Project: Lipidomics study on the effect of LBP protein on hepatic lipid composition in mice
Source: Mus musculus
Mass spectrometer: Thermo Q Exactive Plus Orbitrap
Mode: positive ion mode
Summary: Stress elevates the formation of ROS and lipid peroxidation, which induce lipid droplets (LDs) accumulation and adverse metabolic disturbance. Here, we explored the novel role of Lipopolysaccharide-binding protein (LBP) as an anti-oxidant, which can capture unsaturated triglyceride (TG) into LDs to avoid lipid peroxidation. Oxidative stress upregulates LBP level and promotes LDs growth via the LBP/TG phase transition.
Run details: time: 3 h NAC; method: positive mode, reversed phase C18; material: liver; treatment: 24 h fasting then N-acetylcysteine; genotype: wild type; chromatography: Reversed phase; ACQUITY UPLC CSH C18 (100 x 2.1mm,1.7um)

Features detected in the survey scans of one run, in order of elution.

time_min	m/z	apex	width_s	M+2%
1.93	1065.684	1.3e6	14	-
1.93	1037.655	1.0e6	10	-
1.93	309.241	9.5e5	14	-
1.93	467.394	7.1e5	10	-
1.95	825.668	2.2e6	8	-
1.95	1081.642	6.4e5	6	-
1.96	1013.653	1.2e7	11	-
1.96	400.377	7.5e6	16	-
1.96	1039.669	5.3e6	13	-
1.96	1029.627	1.9e6	10	-
1.96	556.441	1.4e6	16	-
1.96	515.312	1.3e6	11	-
1.96	1014.155	9.1e5	10	-
1.96	444.310	9.0e5	12	-
1.96	599.438	8.7e5	10	-
1.96	1067.699	8.4e5	8	-
1.96	580.292	7.9e5	13	-
1.96	1055.643	7.5e5	10	-
1.96	1023.643	7.5e5	6	-
1.96	790.587	6.5e5	15	-
1.96	247.915	6.3e5	8	-
1.98	478.328	2.0e6	15	-
1.98	286.310	1.7e6	22	-
1.98	1508.982	1.3e6	7	-
1.98	301.229	1.1e6	7	-
1.98	762.978	8.8e5	6	-
1.98	358.357	8.6e5	15	-
1.98	411.357	8.1e5	14	-
1.98	746.561	8.1e5	18	-
1.98	580.360	7.4e5	22	-
2.01	765.986	7.2e5	11	-
2.03	496.373	6.5e6	12	-
2.03	530.323	2.1e6	11	-
2.03	548.299	2.0e6	12	-
2.03	1043.703	1.9e6	13	-
2.03	401.381	1.9e6	14	-
2.03	851.682	1.4e6	13	-
2.03	427.360	1.0e6	13	-
2.03	270.315	9.6e5	11	-
2.03	497.143	8.6e5	10	-
2.03	997.623	7.9e5	19	-
2.05	949.623	9.6e6	9	19
2.05	512.414	1.5e6	12	-
2.05	496.549	1.3e6	9	-
2.05	397.342	1.2e6	12	-
2.07	531.272	2.4e6	11	-
2.07	971.605	2.2e6	10	-
2.07	301.226	1.2e6	15	-
2.07	468.389	1.1e6	16	-
2.09	529.398	4.3e6	11	-
2.09	907.576	3.9e6	10	18
2.09	975.640	2.8e6	12	15
2.09	342.336	2.0e6	11	-
2.09	522.308	1.5e6	16	-
2.09	702.536	1.3e6	14	-
2.09	632.394	8.1e5	15	-
2.09	256.299	6.8e5	8	-
2.09	555.412	6.2e5	11	-
2.11	426.357	3.7e6	13	-
2.11	476.274	2.7e6	12	-
2.11	313.273	2.3e6	15	-
2.11	436.281	2.1e6	12	-
2.11	576.331	1.6e6	18	-
2.11	303.231	1.5e6	16	-
2.11	410.047	1.4e6	11	-
2.11	929.559	7.4e5	9	-
2.11	618.379	6.6e5	12	-
2.11	998.626	6.4e5	7	-
2.13	444.367	8.4e5	12	-
2.13	456.113	7.5e5	9	-
2.15	548.370	5.7e6	15	7
2.15	560.310	2.5e6	14	10
2.15	614.484	1.7e6	13	-
2.15	658.510	1.4e6	11	-
2.15	424.362	1.2e6	9	-
2.15	344.075	6.7e5	11	-
2.17	933.592	2.1e6	9	14
2.17	352.320	1.6e6	13	-
2.17	540.364	1.3e6	9	-
2.17	583.323	1.2e6	14	-
2.17	546.345	7.2e5	8	-
2.17	1132.636	7.0e5	5	-
2.19	637.305	9.8e6	12	8
2.19	738.425	9.5e6	11	11
2.19	368.351	5.8e6	12	-
2.19	724.409	4.0e6	11	15
2.19	1154.618	1.8e6	9	28
2.19	570.456	1.7e6	13	-
2.19	324.289	1.3e6	12	-
2.19	380.336	8.2e5	10	-
2.19	1180.635	7.9e5	8	-
2.19	336.325	7.6e5	11	-
2.19	697.360	7.6e5	10	-
2.19	339.289	6.7e5	19	-
2.21	675.261	1.7e6	9	16
2.21	601.334	1.3e6	14	-
2.21	352.356	9.7e5	11	-
2.21	566.321	7.7e5	12	-
2.21	312.325	6.8e5	13	-
2.23	659.287	3.2e6	10	-
2.23	681.343	1.9e6	11	-
2.23	710.394	1.7e6	11	-
2.23	700.313	9.5e5	10	-
2.23	1318.658	6.7e5	9	-
2.23	285.221	6.2e5	19	-
2.26	526.430	1.4e6	14	-
2.26	498.202	1.1e6	13	-
2.26	328.320	1.0e6	12	-
2.26	502.373	8.6e5	11	-
2.26	497.194	6.3e5	9	-
2.28	398.262	2.1e6	12	-
2.28	532.336	1.7e6	15	-
2.28	460.268	1.5e6	34	-
2.30	482.360	3.4e6	12	6
2.30	394.367	6.7e5	10	-
2.32	482.404	1.0e6	15	-
2.32	420.310	6.4e5	12	-
2.34	280.263	2.9e6	10	-
2.34	259.205	2.8e6	12	-
2.34	438.297	2.3e6	13	3
2.34	438.378	6.5e5	16	-
2.41	508.376	2.6e6	12	-
2.41	412.287	1.1e6	11	-
2.43	468.308	3.0e6	12	5
2.43	536.370	6.9e5	21	-
2.45	642.391	9.6e5	12	15
2.45	464.314	6.9e5	16	-
2.48	430.234	7.8e6	12	7
2.48	446.420	4.2e6	12	4
2.48	620.409	1.4e6	11	8
2.48	226.146	1.2e6	12	-
2.48	412.425	1.0e6	25	-
2.48	428.218	1.0e6	12	-
2.48	672.525	7.6e5	19	12
2.48	534.451	7.5e5	11	-
2.48	446.326	6.8e5	10	-
2.50	424.375	1.8e6	12	-
2.50	429.226	1.6e6	11	-
2.52	628.499	7.8e5	19	-
2.57	584.472	8.8e5	18	-
2.57	587.348	8.3e5	9	-
2.59	380.349	8.1e5	9	-
2.61	408.292	1.3e6	10	-
2.61	483.011	7.0e5	7	65
2.63	300.289	5.5e6	10	-
2.63	540.445	8.0e5	20	-
2.66	428.372	1.1e7	14	4
2.66	415.042	3.4e6	9	56
2.66	614.340	2.2e6	16	-
2.70	543.343	1.6e6	8	-
2.70	805.025	1.4e6	8	-
2.70	251.980	7.0e5	18	-
2.72	1069.715	1.1e7	10	19
2.72	524.430	3.2e6	11	-
2.72	524.593	2.4e6	11	-
2.72	524.298	1.6e6	14	-
2.72	1059.225	1.1e6	6	-
2.72	1101.204	9.2e5	6	-
2.72	310.041	8.5e5	16	-
2.72	496.420	8.2e5	8	-
2.72	1086.692	7.2e5	5	-
2.72	1328.386	7.1e5	8	-
2.74	506.361	2.6e6	9	-
2.74	627.471	2.2e6	11	-
2.74	1070.217	1.9e6	9	-
2.74	308.043	1.6e6	16	-
2.74	1066.705	1.2e6	8	-
2.74	1137.702	1.1e6	10	-
2.74	1332.397	8.9e5	8	-
2.74	527.605	8.0e5	8	-
2.76	808.032	2.8e6	12	-
2.76	213.163	2.1e6	11	-
2.76	1593.077	2.1e6	8	-
2.76	1571.092	2.0e6	7	-
2.76	524.160	2.0e6	12	-
2.76	454.388	1.4e6	14	-
2.76	608.323	1.3e6	14	-
2.76	261.930	1.3e6	7	-
2.76	1055.721	1.2e6	5	-
2.76	550.365	1.0e6	11	-
2.76	261.937	8.5e5	6	-
2.76	262.181	8.3e5	6	-
2.76	881.728	8.0e5	10	-
2.78	874.783	2.1e6	48	-
2.78	301.229	1.7e6	12	-
2.78	898.783	1.5e6	51	-
2.78	582.424	1.4e6	9	-
2.78	227.179	7.2e5	11	-
2.80	314.341	2.6e6	10	-
2.80	326.305	2.1e6	10	-
2.80	1019.702	1.3e6	10	-
2.80	303.231	1.1e6	11	-
2.80	436.355	6.9e5	14	-
2.82	550.385	4.4e6	11	-
2.82	256.263	2.0e6	11	-
2.82	354.336	1.8e6	12	-
2.82	428.315	1.8e6	11	-
2.82	487.278	1.5e6	12	-
2.82	201.163	1.3e6	12	-
2.82	269.243	1.2e6	7	-
2.82	466.388	9.8e5	11	-
2.82	336.325	9.7e5	12	-
2.82	622.408	9.0e5	10	-
2.82	1487.002	7.5e5	6	-
2.84	758.568	1.5e6	16	-
2.84	873.772	1.3e6	51	-
2.84	896.768	1.2e6	49	-
2.84	782.568	1.0e6	17	-
2.84	331.226	1.0e6	11	-
2.84	566.321	9.3e5	6	-
2.84	806.568	9.0e5	15	-
2.86	518.322	3.9e6	10	-
2.86	572.367	1.4e6	9	-
2.86	542.321	1.3e6	11	-
2.88	370.367	1.0e7	9	-
2.88	285.221	6.4e6	11	-
2.88	504.305	6.3e6	15	-
2.88	464.313	3.1e6	11	-
2.88	388.287	1.8e6	10	-
2.88	342.308	1.5e6	8	-
2.88	298.346	1.4e6	13	-
2.88	472.399	1.4e6	9	-
2.88	1444.954	1.3e6	8	44
2.88	1027.669	1.3e6	9	-
2.88	267.210	1.2e6	10	-
2.88	590.321	8.7e5	6	-
2.88	310.310	6.9e5	11	-
2.90	341.304	3.5e6	11	-
2.90	270.315	2.6e6	10	-
2.90	284.331	1.1e6	10	-
2.90	985.621	8.7e5	9	-
2.90	376.318	7.4e5	10	-
2.92	396.383	2.7e6	11	-
2.95	563.550	3.2e6	10	-
2.95	382.346	1.4e6	13	-
2.95	408.419	9.8e5	12	-
3.01	533.279	1.6e6	12	-
3.01	394.331	7.4e5	12	-
3.01	884.615	6.6e5	12	-
3.03	530.405	1.0e6	10	-
3.03	508.339	8.0e5	14	-
3.08	717.545	7.5e6	17	11
3.08	690.532	4.1e6	11	-
3.08	707.503	4.0e6	12	16
3.08	733.518	2.1e6	17	14
3.08	709.540	1.9e6	9	12
3.08	716.548	1.8e6	17	-
3.08	414.303	1.5e6	11	22
3.08	686.574	1.4e6	12	13
3.08	415.236	1.1e6	12	-
3.08	706.506	9.7e5	12	-
3.10	713.511	4.2e6	16	9
3.10	457.472	1.3e6	13	-
3.10	712.514	9.8e5	17	-
3.10	508.375	9.6e5	14	-
3.10	729.485	7.9e5	17	-
3.10	480.381	7.9e5	12	-
3.10	353.266	7.4e5	11	-
3.12	228.195	1.2e6	11	-
3.17	431.383	7.3e5	9	-
3.21	356.352	1.4e6	15	-
3.21	670.309	6.4e5	12	-
3.23	743.560	1.1e6	9	9
3.25	510.391	6.1e6	12	6
3.25	739.526	1.5e6	11	15
3.28	532.373	7.0e6	10	6
3.28	504.305	3.3e6	10	-
3.28	344.261	2.5e6	9	7
3.28	576.342	1.1e6	10	10
3.28	437.193	9.1e5	25	-
3.30	356.315	6.9e5	9	-
3.32	466.329	5.3e6	10	4
3.32	544.338	4.4e6	16	-
3.32	943.714	2.1e6	10	22
3.32	488.311	1.6e6	9	-
3.32	879.739	1.1e6	19	-
3.32	782.567	1.0e6	19	24
3.32	877.725	1.0e6	19	-
3.32	232.061	9.5e5	13	-
3.32	903.740	8.1e5	20	-
3.34	518.321	1.1e7	13	-
3.34	408.308	4.6e6	9	3
3.34	542.321	4.2e6	15	-
3.34	566.321	3.2e6	15	-
3.34	590.321	3.2e6	15	6
3.34	548.359	2.2e6	13	-
3.34	250.177	9.5e5	8	-
3.34	370.277	7.9e5	11	-
3.34	400.279	7.2e5	9	-
3.34	905.755	6.5e5	20	-
3.36	404.315	2.1e6	12	-
3.36	424.282	1.2e6	9	-
3.36	780.550	8.4e5	15	-
3.36	426.297	7.7e5	9	-
3.36	534.295	6.9e5	15	-
3.39	448.279	1.2e6	9	-
3.39	228.196	9.9e5	13	-
3.39	430.363	7.9e5	9	-
3.45	431.384	7.7e5	15	-
3.48	539.348	1.7e6	10	-
3.48	902.814	1.2e6	97	-
3.55	422.304	6.9e5	12	-
3.57	398.435	1.0e6	14	-
3.62	430.331	9.9e5	11	5
3.75	328.320	4.6e6	10	2
3.78	456.404	1.3e6	14	4
3.80	369.351	9.2e5	10	-
3.85	343.262	7.2e5	11	-
3.92	455.334	1.0e6	11	-
3.92	552.402	8.3e5	14	7
4.04	454.388	2.5e6	7	-
4.10	431.313	3.4e6	11	4
4.10	284.294	1.4e6	13	-
4.15	899.787	9.1e5	32	-
4.17	447.307	1.4e6	11	-
4.17	416.319	1.1e6	10	13
4.17	423.344	8.3e5	8	-
4.17	790.558	8.1e5	25	-
4.20	482.323	1.8e6	22	6
4.20	310.310	1.3e6	11	-
4.20	879.739	1.1e6	18	-
4.20	394.262	9.9e5	8	-
4.22	872.769	1.9e6	32	-
4.22	896.768	9.7e5	32	-
4.22	877.725	8.5e5	18	-
4.22	903.740	8.2e5	17	-
4.22	905.755	6.4e5	17	-
4.27	319.262	1.8e6	11	-
4.29	546.352	4.2e6	15	6
4.29	518.321	2.6e6	14	-
4.29	542.321	1.3e6	14	-
4.29	566.321	1.2e6	14	-
4.29	590.321	1.1e6	14	-
4.29	812.541	8.9e5	15	-
4.31	558.436	5.1e6	11	11
4.31	975.777	1.5e6	4	-
4.31	232.061	8.7e5	21	-
4.34	401.341	9.5e5	10	-
4.34	838.558	8.5e5	29	-
4.34	500.466	7.8e5	14	-
4.34	397.328	6.6e5	10	-
4.34	613.443	6.3e5	15	-
4.36	746.594	5.7e6	12	-
4.36	763.565	3.5e6	14	14
4.36	496.339	3.1e6	26	5
4.36	765.602	3.0e6	12	11
4.36	769.643	1.7e6	11	-
4.36	544.339	1.5e6	28	-
4.36	520.339	1.5e6	26	-
4.36	568.339	1.2e6	28	8
4.36	762.567	9.5e5	12	-
4.36	758.568	7.1e5	29	-
4.36	782.569	6.9e5	29	-
4.36	764.605	6.7e5	12	-
4.36	522.355	6.3e5	29	-
4.38	443.267	3.3e6	11	9
4.41	485.503	4.0e6	12	6
4.41	742.636	2.8e6	11	13
4.41	801.575	1.7e6	10	15
4.41	741.640	7.2e5	11	-
4.43	381.297	3.3e6	11	-
4.43	721.356	2.6e6	10	18
4.43	557.442	1.0e6	7	-
4.43	437.193	7.8e5	25	-
4.45	769.573	6.3e6	15	12
4.45	429.297	2.1e6	8	-
4.45	716.400	1.9e6	12	17
4.45	768.577	1.5e6	15	-
4.45	785.547	1.1e6	16	15
4.45	424.341	1.0e6	10	-
4.45	826.498	6.7e5	14	-
4.47	840.573	1.1e6	16	16
4.47	423.336	7.1e5	10	-
4.47	336.325	6.2e5	12	-
4.50	413.265	3.3e6	11	4
4.52	391.283	5.1e6	14	4
4.57	436.341	1.9e6	10	-
4.61	456.440	1.1e7	11	5
4.68	283.245	6.6e5	8	-
4.70	300.271	8.0e6	10	5
4.70	538.422	7.6e5	14	9
4.73	449.352	1.1e6	10	7
4.73	295.263	9.7e5	10	-
4.73	372.292	7.0e5	10	-
4.77	755.559	1.5e6	12	16
4.80	338.341	1.4e6	12	-
4.84	407.385	7.0e5	11	-
4.86	494.360	7.2e5	15	-
4.90	694.399	8.5e6	11	8
4.90	326.287	1.7e6	12	6
4.90	731.393	6.8e5	12	18
4.93	643.292	7.4e6	12	8
4.93	665.348	5.0e6	11	-
4.93	679.363	2.6e6	11	53
4.93	684.319	1.6e6	12	11
4.93	1286.669	1.3e6	8	35
4.93	1263.593	9.1e5	8	29
4.93	680.385	6.4e5	12	-
4.95	659.266	2.3e6	12	12
5.04	490.425	1.4e6	14	-
